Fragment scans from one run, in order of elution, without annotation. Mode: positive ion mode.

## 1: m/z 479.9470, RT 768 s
72.078 33
89.061 30
93.066 32
111.115 32
119.082 35
123.123 35
124.083 33
125.133 32
168.074 55
177.112 40
189.161 35
195.119 33
219.169 33
239.149 32
241.022 35
318.163 37
320.184 30
362.197 33
377.976 33
378.224 37
406.171 30
418.295 30
461.284 42
463.205 50
463.364 100

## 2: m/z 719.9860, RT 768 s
136.098 7
166.090 16
177.120 22
197.078 9
210.114 7
267.093 11
293.138 10
309.142 6
354.112 8
441.332 10
447.392 8
465.288 8
519.326 8
519.434 6
540.450 7
549.353 14
576.460 8
577.339 9
579.515 7
579.549 12
608.218 6
611.297 6
653.353 6
660.516 8
661.581 6
679.355 7
684.618 6
686.449 100
686.938 17
686.952 33
687.451 10
702.515 8
703.577 6

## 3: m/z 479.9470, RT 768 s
99.078 29
110.105 30
111.121 25
122.031 27
145.075 27
147.093 27
155.042 96
156.966 84
158.062 28
167.170 25
184.079 25
194.075 39
195.141 75
197.209 33
239.162 28
264.079 27
279.139 49
291.264 38
311.275 38
318.161 66
319.163 30
333.326 43
367.137 49
368.148 100
369.166 84
399.192 25
399.320 25
433.345 65
439.219 30
439.243 24
461.262 24

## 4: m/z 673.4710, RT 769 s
89.061 35
89.067 29
101.070 16
131.072 9
133.084 15
133.096 11
135.125 11
161.137 11
175.148 35
177.111 16
177.121 16
221.132 9
294.939 10
322.174 9
468.374 10
481.309 18
517.411 15
581.068 13
591.180 12
591.391 9
614.470 9
637.484 9
653.472 10
668.105 9
673.480 100

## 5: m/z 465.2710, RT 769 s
83.081 28
97.101 28
123.089 68
126.092 31
133.091 38
155.104 28
175.159 100
217.205 63
219.063 51
263.100 52
293.145 48
399.182 34
401.246 28
424.224 65
424.249 63
425.223 55
425.353 32
447.322 32
465.267 28

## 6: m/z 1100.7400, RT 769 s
372.260 2
575.318 2
642.429 2
664.435 2
680.405 3
686.464 4
686.948 3
687.435 3
687.458 2
687.955 2
694.947 2
708.447 4
708.461 8
717.471 2
724.407 2
724.913 2
730.955 2
731.474 2
778.262 2
792.377 2
794.469 2
816.544 2
852.560 1
915.607 6
917.148 2
926.533 4
927.846 2
957.230 2
990.651 1
1070.613 2
1082.466 2
1100.726 100

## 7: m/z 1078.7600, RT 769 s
236.168 15
245.188 17
281.257 62
340.273 19
409.215 15
519.258 15
524.259 16
609.473 23
630.451 17
665.458 14
686.447 31
699.475 100
708.973 29
737.542 14
796.506 16
803.929 17
805.729 14
820.283 15
821.821 12
830.516 14
897.870 15
907.508 22
948.644 14
988.483 14
1018.727 12
1038.945 12
1051.656 15
1053.331 12
1056.898 13
1061.760 20
1061.785 25
1069.785 17

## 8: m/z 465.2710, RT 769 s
69.074 46
80.053 50
93.074 39
107.084 39
121.099 63
123.113 39
125.134 54
146.001 43
165.132 78
189.049 50
213.165 48
217.025 43
220.075 67
220.151 100
236.131 43
245.119 98
253.198 54
279.154 76
283.145 54
299.181 59
381.289 59
391.363 39
407.344 63
413.312 43
424.226 85
425.225 39
425.318 85

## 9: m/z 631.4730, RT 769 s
89.060 25
127.075 27
133.092 28
140.069 42
144.076 100
177.113 35
178.107 26
193.094 29
280.164 26
364.167 51
393.222 34
410.291 37
445.282 26
462.416 40
475.406 26
481.251 65
527.491 30
531.441 41
533.391 42
543.421 29
543.446 41
543.474 71
569.501 44
571.460 26
573.487 49
575.476 28
587.500 31
591.371 26
596.561 35
624.309 26

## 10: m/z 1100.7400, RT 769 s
461.187 6
475.446 4
484.378 4
530.487 5
533.200 5
543.358 7
603.670 5
637.445 5
643.409 5
664.436 4
667.721 5
686.954 8
687.259 5
829.583 4
913.285 5
927.971 5
1023.712 5
1055.801 5
1085.566 5
1092.624 5
1100.743 100

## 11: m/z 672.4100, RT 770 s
89.062 51
99.126 15
123.119 22
133.087 100
151.119 22
177.115 18
221.132 18
221.141 28
308.200 18
385.352 15
495.856 24
585.488 16
642.439 44
642.916 45
643.422 44

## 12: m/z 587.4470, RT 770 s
124.117 9
177.102 8
203.121 11
207.105 31
221.140 8
235.088 11
261.153 10
289.163 8
296.109 9
327.017 9
361.184 11
389.344 19
390.303 8
406.333 8
436.008 10
439.285 12
459.128 8
461.306 8
461.355 12
464.401 9
469.351 9
472.264 9
475.344 9
476.028 16
479.338 8
485.440 8
499.437 14
500.457 17
513.440 8
527.216 22
527.386 10
527.425 22
529.440 10
533.468 16
547.397 8
587.445 100

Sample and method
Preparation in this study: Root exudates analyzed by UPLC coupled to Xevo G2-XS Q-TOF mass spectrometer in fast DDA mode.
Run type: pooled QC
Project: CoverCrop RootExudates LCMS/MS DDA
